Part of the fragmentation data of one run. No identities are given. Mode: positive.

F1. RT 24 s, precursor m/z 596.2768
LARGE (> 50 %) | 596.2770
MEDIUM (10–50 %) | 138.0555	272.1749	274.0925	363.1698	380.1904	398.2042	499.2232	501.2022	560.2613	578.2637
SMALL (≤ 10 %) | 126.0546	172.0694	179.0389	193.0975	211.1075	251.1451	314.1762	345.1530	362.1789	376.1572	500.2266

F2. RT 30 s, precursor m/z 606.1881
LARGE (> 50 %) | 172.0717	348.1037
MEDIUM (10–50 %) | 126.0789	128.0448	141.0191	173.0737	349.1071
SMALL (≤ 10 %) | 154.0616	159.0284	217.1207

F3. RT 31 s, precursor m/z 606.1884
LARGE (> 50 %) | 172.0723	348.1043
MEDIUM (10–50 %) | 126.0783	128.0449	349.1068
SMALL (≤ 10 %) | 113.0231	141.0198	159.0289	173.0752	217.1179

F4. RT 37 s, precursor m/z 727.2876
LARGE (> 50 %) | 217.1181	274.0920
MEDIUM (10–50 %) | 121.0282	126.0547	138.0550	167.0343	168.0658	179.0331	182.0438	186.0777	197.0452	204.0876	214.0719	256.0833	275.0945	292.1014	300.1576	318.1662	470.2232	488.2379	506.2411
SMALL (≤ 10 %) | 218.1218

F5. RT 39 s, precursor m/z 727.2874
LARGE (> 50 %) | 217.1182	274.0920
MEDIUM (10–50 %) | 121.0282	126.0525	138.0545	167.0344	172.0670	179.0338	186.0746	196.0592	197.0457	204.0871	214.0747	256.0815	275.0949	292.1019	300.1537	318.1712	366.1389	488.2409	506.2444	507.2516

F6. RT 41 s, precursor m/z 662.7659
LARGE (> 50 %) | 274.0926
MEDIUM (10–50 %) | 121.0287	126.0553	138.0549	151.0407	167.0331	179.0334	186.0782	189.1236	196.0622	197.0453	204.0866	214.0715	215.0574	256.0817	270.1446	292.1035	377.2037
SMALL (≤ 10 %) | 144.0653	168.0649	288.1592	366.1353

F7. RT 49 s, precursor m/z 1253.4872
LARGE (> 50 %) | 204.0872	274.0924	292.1028	495.1820
MEDIUM (10–50 %) | 126.0537	186.0764	189.0863	205.0897	306.1657	366.1397	496.1857	509.2455	657.2328	800.3370	948.3282	1253.4884
SMALL (≤ 10 %) | 168.0665	275.0942	307.1703	510.2464	801.3442	962.3949

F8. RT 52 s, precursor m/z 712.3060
LARGE (> 50 %) | 274.0921	476.2842	679.3615
MEDIUM (10–50 %) | 121.0288	126.0555	138.0549	151.0385	167.0350	179.0339	186.0770	196.0626	197.0449	204.0867	214.0724	215.0552	256.0843	259.1416	275.0943	292.1033	477.2856	680.3641
SMALL (≤ 10 %) | 175.1217

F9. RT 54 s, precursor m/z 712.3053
LARGE (> 50 %) | 274.0921	679.3608
MEDIUM (10–50 %) | 121.0288	126.0550	167.0341	179.0343	186.0768	197.0450	204.0865	214.0715	215.0557	232.0826	256.0796	259.1406	292.1024	476.2835	477.2834	680.3647
SMALL (≤ 10 %) | 138.0551	144.0663	151.0385	275.0975

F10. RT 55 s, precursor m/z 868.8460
LARGE (> 50 %) | 274.0923
MEDIUM (10–50 %) | 126.0543	138.0556	167.0351	197.0430	204.0871	214.0717	215.0567	217.1184	256.0795	292.1027	555.2429	573.2501	603.3009	622.0306	789.3606
SMALL (≤ 10 %) | 186.0766	196.0591	275.0964	556.2411	574.2560	790.3591

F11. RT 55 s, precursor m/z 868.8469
LARGE (> 50 %) | 274.0925
MEDIUM (10–50 %) | 138.0554	167.0339	179.0325	196.0616	197.0451	204.0879	214.0699	217.1187	256.0822	275.0947	292.1026	555.2393	556.2442	573.2499	574.2491	789.3558	790.3630
SMALL (≤ 10 %) | 168.0654	366.1387	538.2132	603.2995

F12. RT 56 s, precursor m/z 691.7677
LARGE (> 50 %) | 274.0920
MEDIUM (10–50 %) | 121.0280	138.0537	167.0346	168.0671	178.0513	179.0335	186.0757	189.0857	196.0634	197.0458	201.1239	204.0871	217.1194	219.1334	232.0802	256.0806	275.0954	292.1025	300.1186	417.2019	435.2064

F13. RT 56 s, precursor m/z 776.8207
LARGE (> 50 %) | 274.0916
MEDIUM (10–50 %) | 126.0546	138.0573	167.0334	168.0665	186.0768	196.0629	197.0454	201.1253	204.0874	215.0546	238.0726	256.0815	275.0992	292.1030	366.1335	399.1909	417.1924	488.2767	498.2546	516.2662	605.3126

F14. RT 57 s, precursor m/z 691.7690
LARGE (> 50 %) | 274.0917
MEDIUM (10–50 %) | 121.0286	126.0538	151.0399	167.0344	168.0646	179.0352	182.0451	186.0762	196.0623	197.0439	201.1255	204.0873	214.0721	219.1332	256.0826	275.0964	292.1031	300.1186	435.2090	495.1780
SMALL (≤ 10 %) | 217.1184

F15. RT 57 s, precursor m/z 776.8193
LARGE (> 50 %) | 274.0915
MEDIUM (10–50 %) | 121.0273	138.0562	167.0348	182.0431	186.0785	197.0448	204.0861	229.1137	256.0842	257.0843	275.0931	292.1013	366.1422	399.1860	417.1938	488.2708	498.2528	499.2593	516.2636	605.3135	606.3095

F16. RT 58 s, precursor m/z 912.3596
LARGE (> 50 %) | 274.0919
MEDIUM (10–50 %) | 167.0340	179.0349	197.0437	199.1073	204.0853	217.1170	275.0959	292.1025	642.2714	660.2814	876.3919
SMALL (≤ 10 %) | 144.0679	168.0622	256.0802	366.1356	369.1790	472.2060	495.1806	603.3019	624.2640	877.4037

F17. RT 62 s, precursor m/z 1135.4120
LARGE (> 50 %) | 204.0876	274.0919	292.1038	366.1383
MEDIUM (10–50 %) | 121.0275	138.0539	167.0324	168.0656	186.0764	205.0916	256.0836	275.0946	293.1049	528.1929	657.2386	658.2337	690.2383	857.3098
SMALL (≤ 10 %) | 197.0439	367.1417	650.2490	1077.4254

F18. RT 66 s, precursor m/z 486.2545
LARGE (> 50 %) | 245.1128
MEDIUM (10–50 %) | 86.0993	131.1171	208.0949	242.1496	355.1570
SMALL (≤ 10 %) | 101.0668	121.0263	127.0203	137.0664	148.0600	181.1006	186.1626	213.0842	225.1254	241.0497	244.0892	246.1150	261.0820	261.9966	312.1575	356.1573

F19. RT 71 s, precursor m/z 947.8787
LARGE (> 50 %) | 274.0929
MEDIUM (10–50 %) | 138.0537	167.0310	168.0412	186.0778	187.0805	196.0610	197.0485	204.0858	214.0712	238.0715	256.0806	274.0456	275.0977	292.1040	318.1766	366.0993	366.1404	603.2867	713.3071	731.3194	732.3287

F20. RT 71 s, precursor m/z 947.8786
LARGE (> 50 %) | 274.0912
MEDIUM (10–50 %) | 121.0299	126.0532	167.0335	179.0338	197.0476	204.0856	232.0762	256.0764	275.0947	292.1012	345.1468	603.2976	713.3023	731.3336
SMALL (≤ 10 %) | 180.0380	215.0516	217.1181	351.1887	366.1395	714.7131	732.3085

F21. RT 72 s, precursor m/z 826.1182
LARGE (> 50 %) | 188.0708	622.0277
MEDIUM (10–50 %) | 205.0979	623.0344
SMALL (≤ 10 %) | 138.0541	146.0621	189.0741	366.1402

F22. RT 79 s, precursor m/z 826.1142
LARGE (> 50 %) | 188.0699	622.0258
MEDIUM (10–50 %) | 189.0714	205.0990	623.0310
SMALL (≤ 10 %) | 144.0813	146.0603	186.0777	202.1247	624.0170

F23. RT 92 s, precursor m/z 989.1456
LARGE (> 50 %) | 324.1372
MEDIUM (10–50 %) | 151.0874	174.0581	175.0870	279.1169	307.1108	325.1395	368.1263
SMALL (≤ 10 %) | 106.0649	160.0439	189.0709	191.0845	209.0928	261.1078	306.1260	308.1122	326.1379	369.1313

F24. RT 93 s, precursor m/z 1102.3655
LARGE (> 50 %) | 324.1372	368.1267
MEDIUM (10–50 %) | 204.0852	279.1133	307.1103	325.1403	369.1283
SMALL (≤ 10 %) | 106.0649	138.0567	151.0859	160.0425	168.0632	174.0569	189.0647	209.0944	261.1017	274.0925	280.1197	293.1075	366.1449	370.1243	528.3071

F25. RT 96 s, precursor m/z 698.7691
LARGE (> 50 %) | 274.0923
MEDIUM (10–50 %) | 121.0272	126.0544	166.0490	167.0331	168.0641	185.0922	186.0770	196.0582	197.0465	204.0877	214.0721	219.1323	228.1356	256.0808	275.0957	292.1013	316.1311	329.1818	428.2523	446.2558	495.1838

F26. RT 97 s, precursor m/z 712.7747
LARGE (> 50 %) | 167.0325	179.0337	204.0870	274.0927	316.1015
MEDIUM (10–50 %) | 126.0551	138.0552	168.0667	182.0440	186.0774	196.0623	197.0440	201.1223	219.1358	232.0835	256.0838	257.0630	275.0976	292.1021	300.1172	334.1121	435.2086

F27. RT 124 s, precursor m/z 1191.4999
LARGE (> 50 %) | 462.2669	480.2768	498.2870
MEDIUM (10–50 %) | 337.2518	463.2699	481.2806	499.2891	516.2971	1013.5778	1031.5844
SMALL (≤ 10 %) | 464.2678	482.2775	500.2871	1014.5778	1015.5793	1032.5931	1111.5410	1112.5415

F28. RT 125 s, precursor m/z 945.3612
LARGE (> 50 %) | 160.0427	462.2661
MEDIUM (10–50 %) | 191.0822	337.2503	350.1172	463.2669	480.2755	498.2854
SMALL (≤ 10 %) | 114.0379	126.0223	161.0444	162.0391	208.0635	338.2539	351.1175	352.1199	464.2659	481.2769	482.2713	499.2878	865.4081

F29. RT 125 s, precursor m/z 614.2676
LARGE (> 50 %) | 462.2665
MEDIUM (10–50 %) | 319.2411	337.2521	338.2552	463.2697	480.2770
SMALL (≤ 10 %) | 126.0215	208.0640	209.1326	227.1434	464.2667	481.2784	498.2840

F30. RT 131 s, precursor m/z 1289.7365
LARGE (> 50 %) | 480.2767
MEDIUM (10–50 %) | 337.2547	462.2643	463.2760	478.2569	481.2812	496.2728	497.2735	498.2825	514.2854	516.2953	1031.5907	1032.5924
SMALL (≤ 10 %) | 126.0202	186.0728	207.0721	451.2712	479.2589	499.2893	619.3219	1011.5508	1029.5597

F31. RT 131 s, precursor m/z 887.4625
LARGE (> 50 %) | 383.2271	887.4601
MEDIUM (10–50 %) | 136.0761	155.0810	217.1313	229.1544	245.1285	261.1253	263.1418	270.1469	337.2229	360.1921	365.2172	384.2289	462.2677	479.2580	480.2810	481.2833	627.3486	628.3489	744.4055	772.4039

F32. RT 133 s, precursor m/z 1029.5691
LARGE (> 50 %) | 478.2615	496.2716
MEDIUM (10–50 %) | 126.0218	353.2445	460.2502	462.2666	479.2623	480.2764	497.2734	498.2835	512.2681	514.2796
SMALL (≤ 10 %) | 208.0680	335.2395	337.2515	371.2552	463.2681	464.2678	481.2755	494.2579	499.2858	515.2808

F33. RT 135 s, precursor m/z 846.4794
LARGE (> 50 %) | 462.2662
MEDIUM (10–50 %) | 267.1725	337.2518	463.2685	480.2757	498.2876
SMALL (≤ 10 %) | 126.0215	319.2410	331.1901	338.2554	464.2687	481.2799

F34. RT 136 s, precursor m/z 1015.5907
LARGE (> 50 %) | 462.2668
MEDIUM (10–50 %) | 337.2506	463.2695	464.2694	480.2766	481.2797	498.2860
SMALL (≤ 10 %) | 126.0218	319.2407	338.2558	482.2794	499.2885	500.2902	516.2977

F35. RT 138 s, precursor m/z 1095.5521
LARGE (> 50 %) | 462.2642	480.2756
MEDIUM (10–50 %) | 337.2518	463.2715	464.2802	465.2809	481.2808	482.2854	498.2831	516.2966
SMALL (≤ 10 %) | 132.1041	297.1881	338.2582	462.1764	464.1281	478.2614	483.2922	497.2680	499.2989	504.2699	517.2964	997.5842

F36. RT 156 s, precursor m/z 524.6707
LARGE (> 50 %) | 160.0432
MEDIUM (10–50 %) | 106.0649	114.0367	165.0915	173.0707	191.0825	201.0671	208.1092	213.0658	259.0718	333.0895
SMALL (≤ 10 %) | 142.0325	146.0608	161.0471	163.0873	217.0636	241.0601	248.1017	260.0771	279.1111	334.0923	381.1530

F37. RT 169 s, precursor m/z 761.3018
LARGE (> 50 %) | 299.1385	475.1708
MEDIUM (10–50 %) | 184.0740	300.1414	457.1580	476.1733
SMALL (≤ 10 %) | 185.0765	241.1348	293.2048	301.1482	458.1613	477.1780

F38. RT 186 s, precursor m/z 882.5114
LARGE (> 50 %) | 184.0738	318.2999	468.3069
MEDIUM (10–50 %) | 104.1077	300.2896	370.2956	469.3108
SMALL (≤ 10 %) | 185.0759	186.0774	258.1107	282.2764	285.2332	319.2990	437.1927	450.2995

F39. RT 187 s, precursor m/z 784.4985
LARGE (> 50 %) | 370.2948
MEDIUM (10–50 %) | 184.0733	311.2220	371.2974
SMALL (≤ 10 %) | 85.0285	209.1923	487.3169

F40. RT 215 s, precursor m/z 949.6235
LARGE (> 50 %) | 496.3393
MEDIUM (10–50 %) | 104.1074	184.0736	497.3431
SMALL (≤ 10 %) | 478.3274	498.3468

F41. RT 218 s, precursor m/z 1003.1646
LARGE (> 50 %) | 496.3399	518.3217
MEDIUM (10–50 %) | 104.1073	184.0736	459.2488	497.3426	519.3239	991.6683	992.6733
SMALL (≤ 10 %) | 460.2499	478.3268	498.3441	520.3282

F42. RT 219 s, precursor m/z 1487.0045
LARGE (> 50 %) | 496.3404
MEDIUM (10–50 %) | 497.3434	991.6710	992.6744
SMALL (≤ 10 %) | 104.1071	184.0741	478.3275	498.3452	993.6797

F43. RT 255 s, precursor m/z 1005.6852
LARGE (> 50 %) | 184.0739	524.3690
MEDIUM (10–50 %) | 104.1061	525.3730
SMALL (≤ 10 %) | 185.0770	506.3573	526.3785	546.3493

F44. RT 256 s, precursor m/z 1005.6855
LARGE (> 50 %) | 184.0745	524.3707
MEDIUM (10–50 %) | 104.1071	525.3726
SMALL (≤ 10 %) | 506.3538	524.2851	526.2872	526.3741

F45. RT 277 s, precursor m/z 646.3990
LARGE (> 50 %) | 469.3645
MEDIUM (10–50 %) | 199.0206	470.3690
SMALL (≤ 10 %) | 471.3700	646.3992

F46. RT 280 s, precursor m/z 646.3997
LARGE (> 50 %) | 469.3655
MEDIUM (10–50 %) | 199.0220	470.3683
SMALL (≤ 10 %) | 471.3716	627.3801	646.3996

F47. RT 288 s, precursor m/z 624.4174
LARGE (> 50 %) | 165.0919	622.0288
MEDIUM (10–50 %) | 540.0065
SMALL (≤ 10 %) | 166.0958	331.9561	393.9718	475.9944	477.9885

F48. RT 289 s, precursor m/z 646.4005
LARGE (> 50 %) | 469.3640
MEDIUM (10–50 %) | 184.0725	199.0234	470.3711
SMALL (≤ 10 %) | 133.1037	143.0355	157.0138	166.0680	166.0898	174.0578	187.0984	201.0260	204.0829	250.2063	285.1866	467.3756	468.3577	468.3988	471.3731	505.3542	643.3962	646.3942

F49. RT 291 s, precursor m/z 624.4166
LARGE (> 50 %) | 622.0283
MEDIUM (10–50 %) | 165.0918	540.0056
SMALL (≤ 10 %) | 393.9692	477.9890	558.0159

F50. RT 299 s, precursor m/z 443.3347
LARGE (> 50 %) | 443.3327
MEDIUM (10–50 %) | 165.0932
SMALL (≤ 10 %) | 86.0952	107.0878	109.1018	113.1092	121.1030	136.9988	185.1018	226.1571	249.1428	311.2891	364.2193	377.2630	381.3275	402.1478	440.3234

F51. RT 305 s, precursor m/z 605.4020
LARGE (> 50 %) | 165.0923
MEDIUM (10–50 %) | 299.1469	427.3786
SMALL (≤ 10 %) | 103.0403	140.0504	166.0971	174.0615	181.0736	184.8716	184.8933	201.0685	218.0314	227.1547	236.2431	259.0616	264.2482	273.1001	282.8677	292.0951	308.1198	344.2929	356.1132

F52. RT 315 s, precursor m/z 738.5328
LARGE (> 50 %) | 184.0746
MEDIUM (10–50 %) | 86.0970	126.0240	185.0786	337.2519	355.2654	462.2629	480.2737
SMALL (≤ 10 %) | 110.1050	147.1122	166.8873	186.0793	211.1324	239.2013	282.2817	319.2436	327.2750	414.2535	463.2746	481.2802	628.3270	644.5129

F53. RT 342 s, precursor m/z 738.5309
LARGE (> 50 %) | 184.0748
MEDIUM (10–50 %) | 126.0213	355.2598	480.2754	481.2803
SMALL (≤ 10 %) | 95.0840	121.1007	135.1209	149.1317	161.1290	165.0529	165.0917	185.0765	199.1472	211.1504	243.1753	294.1336	308.0970	314.1476	337.2502	338.2554	462.2578

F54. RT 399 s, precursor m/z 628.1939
LARGE (> 50 %) | 223.0633	299.0632	355.0696
MEDIUM (10–50 %) | 207.0303	224.0657	225.0467	226.0446	281.0511	282.0535	285.0126	286.0081	298.0909	300.0628	303.0189	341.0187	342.0105	356.0699	359.0273	360.0297	371.1055	429.0877	430.0941

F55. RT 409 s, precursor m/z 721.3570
LARGE (> 50 %) | 721.3552
MEDIUM (10–50 %) | 119.0868	184.0742
SMALL (≤ 10 %) | 91.0557	93.0696	97.0673	120.0898	133.0678	137.0952	140.0693	163.1527	175.1289	199.0423	201.1832	229.1339	238.8014	261.1209	341.3066	498.7243	505.3278	702.3840	719.4852

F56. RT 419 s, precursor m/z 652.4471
LARGE (> 50 %) | 218.1543	435.3002
MEDIUM (10–50 %) | 164.9233	218.1241	219.1576	264.2702	436.3020
SMALL (≤ 10 %) | 133.0972	149.1366	176.1104	178.1246	191.1508	248.1222	250.2547	253.1981	264.8457	269.2455	282.8575	311.2925	393.0825	509.9980	568.7719

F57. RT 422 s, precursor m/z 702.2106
LARGE (> 50 %) | 184.0737	355.0706	359.0281
MEDIUM (10–50 %) | 146.9811	167.0547	223.0631	225.0446	267.0031	268.9766	281.0522	285.0092	299.0630	301.0637	303.0182	341.0174	342.0212	356.0703	357.0714	361.0241	371.1012	373.0768	646.3594

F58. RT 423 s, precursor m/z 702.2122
LARGE (> 50 %) | 299.0621	355.0692	359.0282
MEDIUM (10–50 %) | 167.0572	184.0746	223.0638	225.0436	281.0492	285.0105	297.0821	300.0610	301.0587	303.0189	341.0166	356.0717	357.0651	360.0287	361.0230	371.1009	373.0808	429.0878	445.1199

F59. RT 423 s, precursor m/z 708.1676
LARGE (> 50 %) | 184.0724
MEDIUM (10–50 %) | 185.0791	224.0640	225.0628	299.0634	300.0635	302.0580	356.0714	357.0661	358.0629	359.0302	361.0309	708.1642
SMALL (≤ 10 %) | 167.0567	223.0624	227.0299	287.0099	301.0623	360.0204	362.0217	374.0832	706.5449

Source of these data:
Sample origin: Mus musculus
Mass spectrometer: impact
This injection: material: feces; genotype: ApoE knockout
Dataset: ApoE-Knockout Mice Hypoxia Antibiotics
Keywords: Fecal, Mouse, Hypoxia
Repository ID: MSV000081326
